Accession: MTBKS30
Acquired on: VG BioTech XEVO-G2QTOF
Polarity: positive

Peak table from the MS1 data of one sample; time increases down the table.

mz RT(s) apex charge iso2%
186.957 293 3.4e2 - -
460.235 294 4.7e2 - -
810.332 294 3.6e2 - -
128.951 294 3.5e2 - -
110.017 294 3.0e2 - -
441.296 294 3.1e2 - -
810.344 295 4.5e2 - -
130.967 295 3.3e2 - -
608.289 295 3.0e2 - -
327.229 295 4.8e2 - -
459.215 296 6.4e2 - -
169.976 296 3.7e2 - -
423.292 296 5.3e2 1 -
405.275 296 5.2e2 - -
345.240 296 5.8e2 - -
169.081 296 2.9e2 - -
186.956 296 4.5e2 - -
327.234 296 6.7e2 - -
442.295 296 3.1e2 - -
423.286 296 4.4e2 - -
345.245 297 3.5e2 - -
110.020 297 4.9e2 - -
441.289 298 5.4e2 - -
365.139 298 2.8e2 - -
378.655 298 6.8e2 - -
110.021 298 4.4e2 - -
459.306 298 2.9e2 - -
813.372 298 2.9e2 - -
378.662 298 7.7e2 2 -
169.974 298 4.9e2 - -
123.081 298 2.9e2 - -
405.277 299 5.7e2 1 -
439.197 299 3.6e2 - -
825.420 299 5.0e2 - -
309.212 299 3.5e2 - -
125.095 299 3.4e2 - -
459.316 299 4.9e2 - -
387.663 299 4.3e2 - -
807.420 299 4.3e2 - -
645.362 299 3.4e2 - -
127.038 299 3.4e2 - -
130.968 299 3.0e2 - -
365.140 299 7.6e2 - -
813.356 299 5.9e2 - -
425.266 299 3.7e2 - -
626.291 299 4.4e2 - -
755.341 299 4.1e2 - -
442.309 299 5.7e2 - -
437.266 299 3.4e2 - -
169.976 299 3.2e2 - -
379.170 299 3.5e2 - -
796.361 299 3.1e2 - -
459.308 300 6.2e2 1 -
205.071 300 4.8e2 - -
576.302 300 4.2e2 - -
184.988 300 2.8e2 - -
606.256 300 5.4e2 1 -
606.288 300 4.4e2 - -
792.318 300 3.5e2 1 -
793.352 300 3.4e2 1 -
553.250 300 5.9e2 - -
309.221 300 5.1e2 - -
205.075 300 3.1e2 - -
378.656 300 4.7e2 - -
437.273 300 3.1e2 - -
128.949 300 3.0e2 - -
365.147 300 6.2e2 - -
567.232 300 6.0e2 - -
187.060 300 4.4e2 - -
345.240 300 6.1e2 - -
813.343 300 2.9e2 - -
553.239 300 4.0e2 - -
205.071 301 5.4e2 - -
127.037 301 3.3e2 - -
437.269 301 3.8e2 - -
309.211 301 3.1e2 - -
567.239 301 7.7e2 - -
405.281 301 4.7e2 - -
811.330 302 4.6e2 - -
535.218 302 3.5e2 - -
441.303 302 6.9e2 - -
536.242 302 3.0e2 - -
735.309 302 3.0e2 - -
739.343 302 3.3e2 - -
169.977 302 4.8e2 - -
345.245 302 3.1e2 - -
551.227 303 3.7e2 - -
110.019 303 4.3e2 - -
811.364 303 3.6e2 - -
608.291 303 4.5e2 - -
648.312 303 3.5e2 - -
665.316 303 5.4e2 - -
533.233 303 4.9e2 - -
647.294 303 5.5e2 - -
130.009 303 3.9e2 - -
551.234 304 7.2e2 - -
158.002 304 6.3e2 - -
665.291 304 2.9e2 - -
795.368 304 5.6e2 - -
110.022 304 3.3e2 - -
534.223 305 4.3e2 - -
647.308 305 3.1e2 - -
381.137 305 3.5e2 - -
753.313 305 4.0e2 - -
739.333 305 6.7e2 - -
810.351 305 3.1e2 - -
739.350 305 7.0e2 - -
130.966 305 4.0e2 - -
795.355 305 4.0e2 - -
608.283 305 2.9e2 1 -
551.228 306 4.3e2 - -
739.368 306 5.1e2 - -
169.083 307 3.0e2 - -
237.129 307 2.9e2 - -
254.151 308 5.5e2 - -
533.228 308 3.5e2 - -
158.003 308 6.4e2 - -
112.018 308 5.7e2 - -
169.087 309 2.8e2 - -
157.999 309 4.6e2 - -
128.949 309 3.7e2 - -
130.009 309 3.3e2 - -
130.006 310 4.6e2 - -
365.135 311 2.9e2 - -
572.268 311 3.3e2 1 -
186.955 311 2.9e2 - -
572.260 311 3.7e2 - -
572.276 312 3.8e2 - -
143.040 312 2.8e2 - -
535.236 312 3.6e2 - -
112.017 314 5.2e2 - -
186.959 314 2.9e2 - -
611.291 314 5.6e2 - -
469.256 314 3.8e2 - -
776.323 314 3.6e2 - -
404.184 314 5.6e2 - -
277.630 314 4.3e2 - -
1215.576 314 4.7e2 1 -
130.966 314 3.7e2 - -
611.285 315 5.8e2 - -
404.189 315 5.1e2 - -
186.954 315 3.5e2 - -
1215.557 315 3.4e2 - -
776.335 315 5.9e2 - -
585.240 315 3.6e2 - -
123.080 315 5.1e2 - -
169.976 315 3.6e2 - -
170.088 315 4.6e2 - -
158.006 316 5.1e2 - -
128.950 316 3.2e2 - -
797.364 316 5.9e2 - -
170.090 316 4.0e2 - -
777.350 316 7.3e2 - -
416.637 317 3.4e2 1 -
797.332 317 4.1e2 - -
591.255 317 4.1e2 - -
400.657 317 3.1e2 2 -
798.349 317 2.9e2 - -
379.671 317 7.7e2 - -
388.672 317 3.5e2 - -
169.975 317 3.3e2 - -
361.659 317 5.1e2 - -
308.093 318 4.1e2 - -
295.627 318 5.0e2 - -
348.666 318 4.5e2 - -
380.171 318 3.2e2 - -
777.326 318 4.9e2 - -
170.090 318 3.4e2 - -
371.667 318 4.6e2 - -
356.669 318 3.1e2 2 -
379.666 318 5.5e2 - -
549.227 320 4.2e2 - -
170.091 320 3.5e2 - -
130.966 320 3.6e2 - -
128.950 320 3.1e2 - -
531.208 320 3.7e2 - -
381.137 320 4.1e2 - -
549.219 321 5.3e2 - -
608.269 321 6.9e2 1 -
265.156 321 4.0e2 - -
265.162 321 3.0e2 - -
549.212 321 4.3e2 - -
351.159 321 3.5e2 - -
451.253 321 3.3e2 - -
740.358 321 4.2e2 - -
342.653 321 4.2e2 - -
158.006 322 4.5e2 - -
740.318 322 4.6e2 - -
397.124 322 3.1e2 - -
170.089 322 7.3e2 - -
720.305 322 4.0e2 - -
567.227 322 7.3e2 - -
342.655 322 5.7e2 2 -
351.157 322 4.1e2 - -
547.201 322 3.5e2 - -
169.978 322 3.2e2 - -
553.244 323 3.6e2 1 -
123.080 323 7.4e2 - -
442.257 323 5.3e2 - -
567.233 323 4.3e2 - -
552.248 323 6.1e2 - -
489.289 323 3.5e2 - -
471.272 324 3.9e2 - -
585.210 324 3.5e2 - -
590.277 324 3.8e2 - -
443.274 324 2.9e2 - -
552.241 324 3.8e2 - -
463.194 325 5.9e2 - -
158.002 325 5.5e2 - -
794.351 325 4.9e2 - -
558.295 325 4.2e2 - -
130.966 325 3.1e2 - -
551.255 325 6.3e2 - -
590.284 325 3.4e2 - -
442.314 325 4.4e2 1 -
768.379 325 7.4e2 - -
619.276 325 3.5e2 - -
424.290 325 4.2e2 - -
794.373 325 3.1e2 - -
785.417 325 3.9e2 - -
708.349 326 3.9e2 - -
805.320 326 3.2e2 - -
186.956 326 3.7e2 - -
501.320 326 3.0e2 - -
127.039 326 2.9e2 - -
424.298 326 6.6e2 - -
158.004 326 7.1e2 - -
610.305 326 3.3e2 - -
158.001 326 5.1e2 - -
130.007 326 3.3e2 - -
422.198 326 3.0e2 1 -
405.268 326 3.9e2 - -
487.188 326 4.2e2 - -
619.267 326 2.9e2 - -
90.505 326 3.0e2 - -
739.345 327 4.1e2 - -
708.358 327 5.1e2 1 -
769.401 327 2.9e2 - -
739.333 327 3.4e2 - -
169.976 327 3.0e2 - -
130.966 327 3.1e2 - -
796.362 327 4.4e2 - -
366.030 327 3.0e2 - -
805.324 327 2.9e2 - -
137.130 328 5.6e2 - -
137.133 328 5.9e2 - -
767.375 328 5.8e2 - -
494.299 328 3.3e2 1 -
145.049 328 3.0e2 - -
442.297 328 3.4e2 - -
406.215 328 3.2e2 - -
796.378 328 5.8e2 - -
467.272 328 5.1e2 - -
441.312 328 4.3e2 - -
707.350 328 2.9e2 - -
440.209 328 3.0e2 - -
737.348 328 6.5e2 - -
137.129 329 4.6e2 - -
407.204 329 3.1e2 - -
552.232 329 2.9e2 - -
453.265 329 6.2e2 - -
408.258 329 5.1e2 - -
365.145 329 6.8e2 1 -
796.357 329 5.7e2 - -
143.070 330 7.6e2 - -
128.949 330 2.9e2 - -
551.220 330 6.3e2 - -
408.260 330 5.9e2 - -
311.201 330 4.7e2 - -
283.209 330 3.6e2 - -
560.313 330 4.9e2 1 -
534.227 330 4.6e2 - -
409.168 330 6.3e2 - -
435.258 330 6.8e2 - -
143.074 331 6.1e2 - -
737.330 331 5.4e2 1 -
551.246 331 4.2e2 - -
365.135 331 3.4e2 - -
737.346 331 3.8e2 - -
574.300 331 2.8e2 - -
534.226 331 3.8e2 - -
110.018 331 4.3e2 - -
130.007 331 4.1e2 - -
560.298 331 3.9e2 - -
435.253 331 3.9e2 - -
158.002 331 7.1e2 - -
453.271 331 3.6e2 - -
560.312 331 4.1e2 - -
112.018 332 4.9e2 - -
169.976 332 3.5e2 - -
130.966 332 3.4e2 - -
435.247 332 2.9e2 - -
110.019 332 3.8e2 - -
158.006 333 4.8e2 - -
549.215 333 4.7e2 - -
533.218 333 3.7e2 - -
778.374 333 3.5e2 - -
567.229 333 3.4e2 - -
778.357 333 5.8e2 1 -
739.352 333 4.0e2 - -
407.252 333 4.0e2 - -
618.260 333 4.0e2 1 -
468.242 334 4.3e2 - -
397.140 334 4.9e2 - -
451.247 334 4.5e2 - -
549.223 334 4.4e2 - -
1204.485 334 3.8e2 - -
1123.482 334 3.6e2 - -
126.098 334 2.9e2 - -
299.154 334 3.1e2 - -
299.165 334 5.4e2 - -
1166.458 334 3.9e2 - -
171.093 334 4.6e2 - -
567.210 334 4.1e2 - -
737.345 334 2.8e2 - -
1086.482 334 4.0e2 - -
1205.428 334 3.0e2 - -
547.183 334 5.7e2 - -
639.192 334 5.6e2 1 -
505.268 334 5.0e2 - -
317.175 334 5.3e2 - -
646.289 334 3.5e2 - -
1103.497 335 7.6e2 - -
1122.532 335 5.8e2 - -
1186.477 335 3.2e2 - -
1067.474 335 3.0e2 - -
618.250 335 5.7e2 - -
299.172 335 5.0e2 - -
566.200 335 4.7e2 - -
1087.473 335 4.1e2 1 -
1184.435 335 3.8e2 1 36
548.217 335 3.1e2 - -
1192.951 335 2.9e2 - -
431.222 335 5.5e2 - -
1085.453 335 4.2e2 - -
107.085 335 3.8e2 - -
1104.511 335 3.8e2 - -
1204.423 335 3.7e2 - -
487.259 335 5.0e2 - -
1183.417 335 5.0e2 - -
1086.497 335 4.3e2 - -
1183.479 335 3.5e2 - -
618.262 335 7.5e2 - -
1104.478 335 5.2e2 - -
1205.481 335 3.2e2 - -
549.195 335 3.0e2 - -
1103.453 335 3.3e2 - -
317.174 335 5.2e2 - -
95.086 335 3.5e2 - -
529.189 335 3.4e2 - -
1165.419 336 6.5e2 - -
1183.453 336 5.8e2 - -
468.255 336 4.3e2 - -
450.237 336 5.2e2 - -
124.083 336 3.6e2 - -
1103.481 336 5.8e2 - -
317.168 336 4.1e2 - -
1166.463 336 3.1e2 - -
299.164 336 6.0e2 - -
1185.453 336 3.4e2 1 -
628.268 336 3.1e2 - -
487.258 336 4.8e2 - -
126.100 336 4.7e2 - -
586.224 336 4.4e2 - -
640.188 336 3.7e2 - -
469.253 336 3.3e2 - -
1122.484 336 6.2e2 - -
1086.477 336 5.0e2 - -
398.130 336 3.3e2 - -
1184.450 336 3.2e2 - -
281.155 337 3.0e2 - -
1123.485 337 3.4e2 - -
151.073 337 3.9e2 - -
449.214 337 2.9e2 - -
299.171 337 2.8e2 - -
585.240 337 7.2e2 - -
397.131 337 7.2e2 - -
639.176 337 4.8e2 1 -
1204.427 338 3.1e2 - -
585.208 338 5.1e2 - -
467.247 338 5.1e2 - -
212.163 338 2.8e2 - -
595.242 338 3.3e2 - -
405.281 338 3.0e2 - -
1201.431 338 4.9e2 - -
467.224 339 3.1e2 - -
423.285 339 5.0e2 - -
441.291 339 3.2e2 - -
188.199 339 4.4e2 - -
139.110 339 2.8e2 - -
535.258 339 3.4e2 - -
169.976 339 3.1e2 - -
130.964 340 2.9e2 - -
483.304 340 3.5e2 1 -
503.255 340 3.3e2 - -
188.201 340 6.7e2 - -
483.316 340 2.9e2 - -
594.327 340 5.1e2 - -
130.967 340 3.6e2 - -
703.324 340 3.6e2 - -
